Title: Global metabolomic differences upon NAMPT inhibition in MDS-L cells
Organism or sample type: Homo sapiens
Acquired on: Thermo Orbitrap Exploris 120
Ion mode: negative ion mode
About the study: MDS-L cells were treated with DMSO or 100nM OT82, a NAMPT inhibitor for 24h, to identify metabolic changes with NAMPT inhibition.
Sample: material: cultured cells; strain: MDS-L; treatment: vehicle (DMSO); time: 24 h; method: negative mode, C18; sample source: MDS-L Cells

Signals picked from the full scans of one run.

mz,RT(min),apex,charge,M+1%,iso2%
445.336,2.95,3.8e4,-,-,-
538.377,2.95,3.8e4,-,-,-
446.241,2.95,3.3e4,-,-,-
481.302,2.95,2.8e4,-,-,-
305.249,2.95,1.7e5,1,27,-
196.029,2.95,5.9e4,-,-,-
243.160,2.95,4.7e4,-,-,-
778.560,2.95,4.4e4,-,-,-
331.140,2.95,4.4e4,-,-,-
509.261,2.95,4.2e4,-,-,-
99.926,2.96,3.4e5,-,-,-
561.437,2.96,3.0e4,-,-,-
162.866,2.96,2.8e4,-,-,-
331.264,2.96,2.0e5,1,26,-
747.518,2.96,3.4e4,-,-,-
501.398,2.96,3.1e4,-,-,-
84.009,2.96,2.9e4,-,-,-
196.843,2.96,2.8e4,-,-,-
96.020,2.96,3.2e4,-,-,-
585.360,2.96,2.7e4,-,-,-
513.355,2.97,4.2e4,-,-,-
112.999,2.97,3.1e4,-,-,-
349.236,2.98,4.7e4,-,-,-
113.061,2.98,4.2e4,-,-,-
189.077,2.98,3.9e4,-,-,-
183.066,2.98,3.7e4,-,-,-
366.346,2.98,3.4e4,-,-,-
82.029,2.98,3.1e4,-,-,-
130.957,2.98,2.9e4,-,-,-
359.171,2.98,2.7e4,-,-,-
597.529,2.98,9.7e4,1,52,-
184.916,2.98,3.3e4,-,-,-
116.964,2.98,3.0e4,-,-,-
223.028,2.98,2.7e4,-,-,-
128.942,2.99,5.3e4,-,-,-
766.539,2.99,4.4e4,-,-,-
240.077,2.99,5.8e4,-,-,-
136.991,2.99,4.3e4,-,-,-
241.996,2.99,4.3e4,-,-,-
317.124,2.99,4.2e4,-,-,-
249.153,2.99,4.0e4,-,-,-
272.820,2.99,3.8e4,-,-,-
169.087,2.99,3.4e4,-,-,-
223.798,2.99,3.0e4,-,-,-
99.926,3.00,3.4e5,-,-,-
93.021,3.00,1.7e5,-,-,-
137.892,3.00,8.0e4,-,-,-
222.125,3.00,5.2e4,-,-,-
536.406,3.00,5.1e4,-,-,-
99.045,3.00,4.7e4,-,-,-
321.210,3.00,4.4e4,-,-,-
237.099,3.00,4.3e4,-,-,-
157.872,3.00,4.1e4,-,-,-
395.293,3.00,3.9e4,-,-,-
75.009,3.00,3.6e4,-,-,-
387.294,3.00,3.5e4,-,-,-
116.904,3.00,3.0e4,-,-,-
159.066,3.00,2.1e5,-,-,-
116.972,3.00,1.6e5,-,-,-
129.019,3.00,1.6e5,-,-,-
115.921,3.00,7.2e4,-,-,-
354.204,3.00,7.1e4,-,-,-
171.832,3.00,6.0e4,-,-,-
332.174,3.00,5.3e4,-,-,-
473.283,3.00,4.5e4,-,-,-
229.145,3.00,4.4e4,-,-,-
275.114,3.00,3.5e4,-,-,-
68.002,3.00,3.2e4,-,-,-
315.109,3.00,2.9e4,-,-,-
116.910,3.00,2.7e4,-,-,-
508.282,3.01,3.4e4,-,-,-
79.030,3.01,9.2e4,-,-,-
122.976,3.01,3.9e4,-,-,-
211.988,3.01,3.7e4,-,-,-
641.591,3.01,7.4e4,1,51,-
247.082,3.01,3.5e4,-,-,-
538.377,3.01,3.2e4,-,-,-
302.073,3.01,2.9e4,-,-,-
371.138,3.01,2.7e4,-,-,-
311.296,3.02,3.3e5,1,26,-
217.108,3.02,4.6e4,-,-,-
341.270,3.02,4.1e4,-,-,-
253.217,3.02,4.0e4,-,-,-
306.201,3.02,3.4e4,-,-,-
221.801,3.02,3.0e4,-,-,-
71.014,3.02,5.4e4,-,-,-
114.020,3.02,5.1e4,-,-,-
227.074,3.02,4.0e4,-,-,-
246.106,3.02,3.4e4,-,-,-
225.796,3.02,3.1e4,-,-,-
115.950,3.02,2.9e4,-,-,-
407.283,3.02,2.9e4,-,-,-
618.485,3.02,2.8e4,-,-,-
139.007,3.02,2.8e4,-,-,-
536.407,3.03,4.3e4,-,-,-
590.338,3.03,4.2e4,-,-,-
116.952,3.03,3.3e4,-,-,-
285.207,3.03,3.1e4,-,-,-
255.197,3.03,2.7e4,-,-,-
163.040,3.03,5.6e4,-,-,-
311.981,3.03,4.7e4,-,-,-
399.975,3.03,4.3e4,-,-,-
202.906,3.03,3.3e4,-,-,-
157.886,3.04,3.6e4,-,-,-
181.018,3.04,3.2e4,-,-,-
404.328,3.04,3.1e4,-,-,-
147.019,3.04,5.0e4,-,-,-
134.047,3.04,4.3e4,-,-,-
121.039,3.04,3.4e4,-,-,-
84.009,3.04,3.4e4,-,-,-
421.148,3.05,4.8e4,-,-,-
612.386,3.05,4.6e4,-,-,-
80.002,3.05,4.3e4,-,-,-
680.478,3.05,3.3e4,-,-,-
173.118,3.05,3.0e4,-,-,-
184.916,3.05,2.8e4,-,-,-
171.832,3.05,5.2e4,-,-,-
778.560,3.05,3.4e4,-,-,-
337.311,3.05,1.2e5,1,26,-
351.203,3.05,8.5e4,-,-,-
704.569,3.05,6.2e4,-,-,-
513.365,3.05,4.5e4,-,-,-
307.195,3.05,4.3e4,-,-,-
862.554,3.05,3.9e4,-,-,-
128.933,3.05,3.5e4,-,-,-
137.987,3.05,3.4e4,-,-,-
331.176,3.05,3.3e4,-,-,-
877.509,3.05,3.1e4,-,-,-
116.905,3.05,3.0e4,-,-,-
329.124,3.05,2.7e4,-,-,-
119.933,3.06,8.7e4,-,-,-
417.211,3.06,3.3e4,-,-,-
207.012,3.06,3.1e4,-,-,-
315.181,3.06,2.7e4,-,-,-
165.056,3.06,4.1e4,-,-,-
211.061,3.06,3.8e4,-,-,-
229.145,3.06,3.1e4,-,-,-
137.024,3.06,2.8e4,-,-,-
169.834,3.07,1.1e5,-,-,-
116.912,3.07,3.4e4,-,-,-
211.134,3.07,3.2e4,-,-,-
146.966,3.07,1.5e5,-,-,-
429.213,3.07,6.6e4,-,-,-
171.832,3.07,5.0e4,-,-,-
118.918,3.07,4.5e4,-,-,-
320.221,3.07,4.1e4,-,-,-
116.964,3.07,3.8e4,-,-,-
257.067,3.07,3.8e4,-,-,-
99.926,3.08,3.3e5,-,-,-
313.192,3.08,2.1e5,1,18,33
323.220,3.08,1.9e5,1,24,-
340.210,3.08,1.9e5,-,-,-
132.900,3.08,1.4e5,-,-,-
789.592,3.08,8.6e4,1,40,-
807.603,3.08,7.2e4,1,46,-
130.957,3.08,4.4e4,-,-,-
538.387,3.08,3.6e4,-,-,-
116.896,3.08,3.0e4,-,-,-
729.626,3.08,3.5e5,1,55,17
533.455,3.08,3.3e5,1,31,-
512.362,3.08,2.2e5,-,-,-
301.239,3.08,1.6e5,-,-,-
495.318,3.08,1.3e5,1,35,-
355.158,3.08,6.6e4,-,-,-
317.251,3.08,4.6e4,-,-,-
443.260,3.08,4.0e4,-,-,-
171.030,3.08,3.7e4,-,-,-
145.039,3.08,3.6e4,-,-,-
181.014,3.08,3.5e4,-,-,-
116.959,3.08,3.1e4,-,-,-
223.798,3.08,3.0e4,-,-,-
395.151,3.09,2.8e5,1,17,-
561.438,3.09,8.3e4,-,-,-
291.210,3.09,6.2e4,-,-,-
158.975,3.09,5.8e4,-,-,-
116.946,3.09,4.5e4,-,-,-
293.080,3.09,3.2e4,-,-,-
513.355,3.09,3.2e4,-,-,-
214.827,3.09,2.8e4,-,-,-
338.240,3.09,1.5e5,-,-,-
112.955,3.09,1.1e5,-,-,-
271.082,3.09,4.7e4,-,-,-
69.009,3.09,4.7e4,-,-,-
862.553,3.09,4.4e4,-,-,-
663.506,3.09,3.5e4,-,-,-
485.271,3.10,8.7e4,-,-,-
446.170,3.10,7.4e4,-,-,-
121.944,3.10,5.6e4,-,-,-
185.045,3.10,5.0e4,-,-,-
136.893,3.10,4.9e4,-,-,-
353.209,3.10,4.2e4,-,-,-
303.109,3.10,4.1e4,-,-,-
113.061,3.10,4.0e4,-,-,-
155.035,3.10,3.8e4,-,-,-
392.284,3.10,3.7e4,-,-,-
162.866,3.10,3.7e4,-,-,-
231.051,3.10,5.3e4,-,-,-
354.204,3.10,5.3e4,-,-,-
122.976,3.10,5.3e4,-,-,-
468.282,3.10,4.0e4,-,-,-
562.440,3.10,3.9e4,-,-,-
201.040,3.10,3.5e4,-,-,-
96.020,3.10,3.4e4,-,-,-
248.582,3.10,8.7e4,-,-,-
160.911,3.10,5.3e4,-,-,-
128.942,3.10,4.8e4,-,-,-
141.924,3.10,4.2e4,-,-,-
395.293,3.10,4.1e4,-,-,-
572.482,3.10,3.8e4,-,-,-
137.987,3.10,3.8e4,-,-,-
116.953,3.10,3.4e4,-,-,-
194.049,3.11,7.6e4,-,-,-
80.002,3.11,6.7e4,-,-,-
138.890,3.11,3.9e4,-,-,-
339.207,3.11,3.6e4,-,-,-
171.832,3.11,3.6e4,-,-,-
155.071,3.11,3.4e4,-,-,-
559.471,3.11,2.8e4,-,-,-
349.236,3.11,5.2e4,-,-,-
128.933,3.11,4.2e4,-,-,-
237.099,3.11,4.1e4,-,-,-
451.292,3.11,3.5e4,-,-,-
677.448,3.11,3.4e4,-,-,-
289.129,3.11,3.2e4,-,-,-
317.225,3.11,2.7e4,-,-,-
421.166,3.12,6.1e4,-,-,-
755.641,3.12,5.9e4,-,-,-
257.176,3.12,4.4e4,-,-,-
116.904,3.12,3.7e4,-,-,-
242.176,3.12,3.6e4,-,-,-
377.237,3.12,1.6e5,1,25,-
363.252,3.13,1.5e5,-,-,-
218.852,3.13,1.2e5,-,-,-
535.413,3.13,9.0e4,-,-,-
383.296,3.13,6.8e4,-,-,-
571.325,3.13,4.0e4,-,-,-
289.093,3.13,3.8e4,-,-,-
149.945,3.13,3.7e4,-,-,-
596.526,3.13,3.7e4,-,-,-
116.910,3.13,3.7e4,-,-,-
199.851,3.13,3.4e4,-,-,-
470.261,3.13,2.9e4,-,-,-
184.916,3.13,2.8e4,-,-,-
279.127,3.13,2.8e4,-,-,-
569.329,3.13,9.5e4,-,-,-
653.459,3.13,6.0e4,1,54,-
185.118,3.13,5.9e4,-,-,-
173.118,3.13,3.8e4,-,-,-
315.145,3.13,3.6e4,-,-,-
207.012,3.13,3.5e4,-,-,-
459.351,3.13,3.4e4,-,-,-
373.297,3.13,3.4e4,-,-,-
793.579,3.13,2.9e4,-,-,-
473.385,3.14,1.8e5,-,-,-
857.519,3.14,7.1e4,-,-,-
421.148,3.14,5.8e4,-,-,-
243.124,3.14,4.9e4,-,-,-
760.512,3.14,4.2e4,-,-,-
315.109,3.14,4.1e4,-,-,-
162.866,3.14,4.0e4,-,-,-
99.045,3.14,3.8e4,-,-,-
229.144,3.14,3.7e4,-,-,-
838.560,3.14,3.7e4,-,-,-
227.129,3.14,3.5e4,-,-,-
152.986,3.14,2.7e4,-,-,-
116.972,3.14,1.2e5,-,-,-
367.270,3.14,6.0e4,-,-,-
317.124,3.14,4.6e4,-,-,-
130.957,3.14,4.1e4,-,-,-
597.368,3.14,3.8e4,-,-,-
317.161,3.14,3.2e4,-,-,-
539.326,3.14,2.7e4,-,-,-
116.945,3.14,4.0e4,-,-,-
155.035,3.14,3.5e4,-,-,-
221.067,3.14,3.2e4,-,-,-
168.034,3.15,5.3e4,-,-,-
212.911,3.15,3.3e4,-,-,-
144.923,3.15,4.7e4,-,-,-
261.098,3.15,4.2e4,-,-,-
243.160,3.15,3.3e4,-,-,-
97.931,3.15,2.8e4,-,-,-
818.592,3.16,8.5e4,-,-,-
679.547,3.16,5.5e4,-,-,-
269.212,3.16,4.4e4,-,-,-
877.509,3.16,3.9e4,-,-,-
680.478,3.16,3.1e4,-,-,-
392.317,3.16,6.5e4,-,-,-
171.832,3.16,5.8e4,-,-,-
381.232,3.16,5.5e4,-,-,-
85.004,3.16,5.3e4,-,-,-
366.221,3.16,4.6e4,-,-,-
551.363,3.16,4.2e4,-,-,-
158.912,3.16,3.9e4,-,-,-
141.924,3.16,3.7e4,-,-,-
487.268,3.16,3.2e4,-,-,-
137.024,3.16,2.9e4,-,-,-
288.778,3.17,3.9e4,-,-,-
116.947,3.17,3.8e4,-,-,-
137.987,3.17,3.2e4,-,-,-
393.278,3.17,6.2e4,-,-,-
241.996,3.17,4.1e4,-,-,-
378.294,3.17,4.1e4,-,-,-
71.014,3.17,3.7e4,-,-,-
185.045,3.17,3.6e4,-,-,-
297.120,3.17,3.0e4,-,-,-
417.322,3.18,8.9e4,1,30,-
79.018,3.18,4.3e4,-,-,-
96.020,3.18,3.4e4,-,-,-
320.190,3.18,3.3e4,-,-,-
138.020,3.18,2.8e4,-,-,-
122.976,3.19,4.6e4,-,-,-
117.055,3.19,4.4e4,-,-,-
367.215,3.19,3.6e4,-,-,-
819.595,3.19,5.3e4,-,-,-
279.164,3.19,5.0e4,-,-,-
223.020,3.19,4.6e4,-,-,-
297.244,3.19,4.2e4,-,-,-
239.060,3.19,3.7e4,-,-,-
182.989,3.19,3.4e4,-,-,-
135.045,3.19,3.1e4,-,-,-
83.050,3.19,4.3e4,-,-,-
302.073,3.19,3.2e4,-,-,-
117.020,3.19,3.0e4,-,-,-
221.800,3.19,2.8e4,-,-,-
863.566,3.20,1.5e5,-,-,-
116.972,3.20,1.2e5,-,-,-
572.481,3.20,4.7e4,-,-,-
345.028,3.20,3.8e4,-,-,-
189.077,3.20,3.5e4,-,-,-
778.560,3.20,3.4e4,1,75,-
116.951,3.20,3.0e4,-,-,-
213.113,3.20,2.9e4,-,-,-
287.150,3.20,2.7e4,-,-,-
307.264,3.20,1.1e5,-,-,-
199.170,3.20,4.5e4,-,-,-
257.139,3.20,3.9e4,-,-,-
116.963,3.20,3.5e4,-,-,-
96.009,3.20,3.4e4,-,-,-
285.098,3.20,3.4e4,-,-,-
618.484,3.20,2.9e4,-,-,-
597.368,3.21,4.0e4,-,-,-
66.018,3.21,4.0e4,-,-,-
313.078,3.21,3.5e4,-,-,-
253.217,3.21,3.3e4,-,-,-
212.911,3.21,3.3e4,-,-,-
259.865,3.21,3.1e4,-,-,-
171.832,3.21,4.9e4,-,-,-
137.987,3.21,3.8e4,-,-,-
276.054,3.21,3.3e4,-,-,-
183.066,3.21,3.1e4,-,-,-
299.113,3.21,2.8e4,-,-,-
392.284,3.21,2.8e4,-,-,-
149.945,3.21,2.7e4,-,-,-
122.976,3.22,5.0e4,-,-,-
307.195,3.22,5.0e4,-,-,-
116.905,3.22,3.1e4,-,-,-
858.522,3.22,3.9e4,-,-,-
246.106,3.22,3.1e4,-,-,-
671.299,3.22,3.0e4,-,-,-
677.449,3.22,3.0e4,-,-,-
525.201,3.22,3.0e4,-,-,-
97.931,3.22,3.0e4,-,-,-
417.211,3.22,2.9e4,-,-,-
403.289,3.23,3.4e4,-,-,-
351.252,3.23,3.3e4,-,-,-
162.866,3.23,2.9e4,-,-,-
270.797,3.23,2.9e4,-,-,-
547.422,3.23,2.8e4,-,-,-
95.025,3.23,2.7e4,-,-,-
702.597,3.23,5.2e4,-,-,-
513.355,3.23,4.1e4,-,-,-
373.297,3.23,2.8e4,-,-,-
83.025,3.24,1.4e5,-,-,-
116.893,3.24,4.9e4,-,-,-
760.512,3.24,4.3e4,-,-,-
227.074,3.25,4.7e4,-,-,-
320.190,3.25,3.3e4,-,-,-
369.268,3.25,2.9e4,-,-,-
600.547,3.25,3.7e4,-,-,-
315.109,3.25,3.4e4,-,-,-
177.913,3.26,3.4e4,-,-,-
203.074,3.26,3.1e4,-,-,-
145.039,3.26,2.9e4,-,-,-
366.222,3.26,5.6e4,-,-,-
513.365,3.26,3.5e4,-,-,-
287.150,3.26,3.4e4,-,-,-
211.988,3.26,3.4e4,-,-,-
101.934,3.26,2.9e4,-,-,-
71.014,3.27,3.2e4,-,-,-
116.945,3.27,2.7e4,-,-,-
116.905,3.27,4.8e4,-,-,-
397.254,3.27,3.3e4,-,-,-
299.044,3.27,3.1e4,-,-,-
865.572,3.27,3.1e4,-,-,-
804.576,3.28,2.9e4,-,-,-
793.579,3.28,3.8e4,-,-,-
199.098,3.28,3.1e4,-,-,-
470.261,3.28,3.0e4,-,-,-
487.268,3.28,2.8e4,-,-,-
116.964,3.28,4.2e4,-,-,-
